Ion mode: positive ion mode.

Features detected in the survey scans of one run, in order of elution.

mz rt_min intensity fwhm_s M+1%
101.507 15.15 4.5e1 28 -
991.537 15.15 4.2e1 4 -
733.435 15.15 4.0e1 5 -
524.511 15.15 3.7e1 13 -
103.961 15.15 1.8e1 6 -
1027.449 15.15 1.8e1 4 -
505.239 15.15 3.3e1 5 -
494.464 15.15 2.9e1 5 -
644.599 15.15 2.2e1 7 -
468.444 15.15 2.1e1 7 -
508.265 15.16 8.2e1 6 -
562.528 15.16 3.2e1 3 -
100.955 15.16 2.3e1 8 -
484.482 15.16 1.9e1 8 -
158.960 15.16 1.6e1 3 -
467.267 15.17 8.1e1 4 -
284.911 15.17 4.1e1 3 -
450.262 15.17 2.1e1 5 -
100.011 15.18 5.9e1 42 -
550.516 15.18 4.3e1 6 -
608.601 15.18 2.9e1 4 -
156.991 15.18 2.8e1 6 -
715.183 15.18 1.9e1 7 -
576.538 15.19 3.2e1 5 -
518.465 15.19 2.0e1 4 -
581.568 15.19 1.8e1 4 -
482.457 15.20 2.6e1 7 -
586.511 15.20 1.9e1 7 -
537.504 15.20 1.7e1 5 -
606.569 15.20 3.7e1 5 -
648.625 15.20 3.0e1 3 -
634.624 15.20 2.8e1 3 -
114.016 15.20 2.7e1 6 -
117.962 15.20 2.7e1 7 -
244.883 15.20 1.6e1 3 -
145.954 15.21 5.3e1 8 -
615.401 15.21 4.3e1 7 -
633.405 15.21 3.9e1 6 53
608.610 15.21 3.1e1 4 -
563.515 15.21 2.4e1 6 -
